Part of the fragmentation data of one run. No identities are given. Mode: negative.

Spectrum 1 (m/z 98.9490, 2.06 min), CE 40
59.014 ... 8 | 98.949 ... 100

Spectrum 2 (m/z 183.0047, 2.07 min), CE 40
61.988 ... 21 | 106.919 ... 27 | 123.010 ... 22 | 183.005 ... 100

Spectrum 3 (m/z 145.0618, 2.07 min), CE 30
55.932 ... 47 | 61.988 ... 100 | 145.063 ... 68

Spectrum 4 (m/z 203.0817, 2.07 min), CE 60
59.014 ... 100 | 60.017 ... 5 | 132.065 ... 4 | 201.072 ... 28

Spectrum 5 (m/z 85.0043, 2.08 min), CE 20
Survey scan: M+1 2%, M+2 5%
55.606 ... 100

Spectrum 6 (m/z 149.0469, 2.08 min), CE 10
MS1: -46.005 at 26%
61.988 ... 54 | 63.993 ... 46 | 149.047 ... 100

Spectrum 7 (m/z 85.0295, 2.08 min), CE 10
57.993 ... 77 | 85.030 ... 100

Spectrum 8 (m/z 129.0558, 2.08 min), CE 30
129.039 ... 87 | 129.055 ... 100

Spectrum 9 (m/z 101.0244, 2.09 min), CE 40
59.014 ... 100

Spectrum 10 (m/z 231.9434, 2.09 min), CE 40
61.988 ... 27 | 86.908 ... 5 | 99.061 ... 6 | 140.128 ... 5 | 146.966 ... 10 | 179.865 ... 4 | 201.071 ... 37 | 202.079 ... 100 | 202.980 ... 6 | 203.087 ... 85

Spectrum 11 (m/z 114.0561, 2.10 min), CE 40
59.014 ... 11 | 73.265 ... 9 | 90.330 ... 11 | 112.470 ... 8 | 114.056 ... 100

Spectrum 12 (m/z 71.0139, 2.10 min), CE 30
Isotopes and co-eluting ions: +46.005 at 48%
53.651 ... 18 | 66.970 ... 18 | 71.014 ... 100

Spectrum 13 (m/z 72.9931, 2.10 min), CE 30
60.386 ... 17 | 72.993 ... 100

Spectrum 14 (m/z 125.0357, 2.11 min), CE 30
59.014 ... 100 | 87.638 ... 9 | 125.036 ... 36

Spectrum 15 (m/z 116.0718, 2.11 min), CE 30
99.926 ... 20 | 116.072 ... 100

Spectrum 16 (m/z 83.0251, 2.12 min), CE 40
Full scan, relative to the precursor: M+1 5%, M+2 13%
68.002 ... 5 | 83.025 ... 100

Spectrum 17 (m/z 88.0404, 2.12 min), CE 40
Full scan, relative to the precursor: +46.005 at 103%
81.396 ... 3 | 88.040 ... 100

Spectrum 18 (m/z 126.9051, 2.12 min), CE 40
59.014 ... 4 | 97.131 ... 1 | 126.905 ... 100

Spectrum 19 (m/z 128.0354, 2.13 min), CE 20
121.997 ... 2 | 128.036 ... 100

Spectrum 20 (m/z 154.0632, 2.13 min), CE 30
51.564 ... 48 | 82.468 ... 59 | 96.219 ... 50 | 96.416 ... 57 | 112.052 ... 84 | 141.914 ... 51 | 154.063 ... 100

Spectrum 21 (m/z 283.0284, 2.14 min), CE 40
59.014 ... 34 | 201.025 ... 25 | 201.072 ... 28 | 201.095 ... 4 | 202.079 ... 89 | 203.087 ... 100 | 269.740 ... 4

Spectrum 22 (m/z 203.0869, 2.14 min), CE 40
59.014 ... 100 | 161.012 ... 5 | 201.072 ... 22 | 203.087 ... 62

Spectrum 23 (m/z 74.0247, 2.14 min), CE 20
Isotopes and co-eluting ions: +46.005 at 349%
50.567 ... 3 | 74.025 ... 100

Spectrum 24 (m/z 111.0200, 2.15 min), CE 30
73.875 ... 9 | 100.101 ... 8 | 111.020 ... 100

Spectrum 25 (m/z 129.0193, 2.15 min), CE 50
60.628 ... 100 | 77.820 ... 99

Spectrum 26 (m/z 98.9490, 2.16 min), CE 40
59.014 ... 6 | 78.974 ... 4 | 84.089 ... 4 | 98.949 ... 100

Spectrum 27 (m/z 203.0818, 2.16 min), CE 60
59.014 ... 100 | 201.071 ... 36

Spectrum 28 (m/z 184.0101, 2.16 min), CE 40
77.299 ... 88 | 77.895 ... 87 | 79.149 ... 80 | 115.209 ... 85 | 140.029 ... 89 | 145.398 ... 88 | 164.234 ... 79 | 176.244 ... 100

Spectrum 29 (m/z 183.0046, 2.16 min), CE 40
101.377 ... 29 | 104.630 ... 25 | 123.010 ... 37 | 153.007 ... 37 | 183.005 ... 100

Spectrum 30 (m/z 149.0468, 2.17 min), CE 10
61.989 ... 54 | 63.993 ... 58 | 149.048 ... 100

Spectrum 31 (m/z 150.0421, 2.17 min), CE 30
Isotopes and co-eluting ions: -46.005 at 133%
54.036 ... 73 | 56.012 ... 82 | 57.910 ... 73 | 58.939 ... 70 | 58.966 ... 70 | 59.944 ... 79 | 64.988 ... 77 | 66.021 ... 78 | 66.962 ... 100 | 71.921 ... 86 | 73.084 ... 83 | 79.911 ... 81 | 81.041 ... 79 | 88.039 ... 72 | 92.047 ... 68 | 111.043 ... 94 | 125.865 ... 72 | 125.930 ... 87 | 127.941 ... 81 | 128.072 ... 85 | 131.120 ... 74 | 138.997 ... 72

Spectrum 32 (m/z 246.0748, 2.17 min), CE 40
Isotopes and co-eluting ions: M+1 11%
147.046 ... 11 | 164.072 ... 35 | 201.072 ... 35 | 202.079 ... 100 | 203.087 ... 100

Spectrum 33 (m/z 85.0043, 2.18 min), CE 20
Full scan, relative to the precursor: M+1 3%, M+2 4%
59.989 ... 100

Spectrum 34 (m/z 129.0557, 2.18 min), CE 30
53.508 ... 68 | 79.530 ... 66 | 105.850 ... 68 | 114.545 ... 81 | 129.056 ... 100

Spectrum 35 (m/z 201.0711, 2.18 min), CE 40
59.014 ... 100 | 157.036 ... 4 | 201.071 ... 6

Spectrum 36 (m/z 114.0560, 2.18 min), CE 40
67.631 ... 10 | 83.777 ... 10 | 110.278 ... 11 | 114.056 ... 100

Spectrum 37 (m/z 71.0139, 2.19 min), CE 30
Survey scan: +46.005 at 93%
54.174 ... 17 | 60.836 ... 16 | 71.014 ... 100

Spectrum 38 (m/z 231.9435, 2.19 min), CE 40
61.988 ... 11 | 201.071 ... 42 | 202.079 ... 100 | 203.087 ... 90

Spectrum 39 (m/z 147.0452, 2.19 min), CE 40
61.988 ... 100

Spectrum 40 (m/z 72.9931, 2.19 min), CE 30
51.285 ... 25 | 56.651 ... 23 | 64.196 ... 29 | 72.993 ... 100

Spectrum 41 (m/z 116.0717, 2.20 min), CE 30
99.926 ... 15 | 116.072 ... 100

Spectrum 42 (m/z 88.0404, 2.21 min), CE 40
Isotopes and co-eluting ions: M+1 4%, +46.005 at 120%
50.704 ... 3 | 74.964 ... 3 | 88.040 ... 100

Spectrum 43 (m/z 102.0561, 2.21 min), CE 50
52.391 ... 72 | 59.454 ... 80 | 61.988 ... 100 | 63.700 ... 74

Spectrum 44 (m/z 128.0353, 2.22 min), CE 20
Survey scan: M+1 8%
127.898 ... 5 | 128.035 ... 100 | 128.072 ... 4

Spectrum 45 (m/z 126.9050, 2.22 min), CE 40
59.014 ... 6 | 96.962 ... 2 | 126.905 ... 100

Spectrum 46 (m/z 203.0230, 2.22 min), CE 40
59.014 ... 100 | 201.071 ... 24 | 203.023 ... 13

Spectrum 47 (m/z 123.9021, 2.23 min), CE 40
79.958 ... 21 | 110.871 ... 8 | 123.902 ... 100

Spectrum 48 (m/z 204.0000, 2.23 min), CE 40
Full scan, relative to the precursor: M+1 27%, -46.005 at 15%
59.014 ... 4 | 61.988 ... 58 | 201.072 ... 33 | 202.079 ... 100

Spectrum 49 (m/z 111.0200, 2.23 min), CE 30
55.356 ... 7 | 77.123 ... 7 | 77.957 ... 7 | 82.381 ... 7 | 90.992 ... 7 | 111.020 ... 100

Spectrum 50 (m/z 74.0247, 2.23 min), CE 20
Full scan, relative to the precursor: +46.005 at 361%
51.929 ... 3 | 71.216 ... 3 | 74.025 ... 100

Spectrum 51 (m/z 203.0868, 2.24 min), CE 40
59.014 ... 100 | 201.072 ... 25 | 203.087 ... 80

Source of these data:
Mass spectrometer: Thermo Orbitrap Exploris 120
This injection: run type: pooled QC; method: QC scan range m/z 70-1050; chromatography: HILIC; Atlantis Premier BEH Z-HILIC Column (2.1 × 100 mm, 1.7 μm); material: Colon
Title: Untargeted metabolomics of the colon tissues from TIGARf/f mice and TIGARf/fVil1-Cre mice
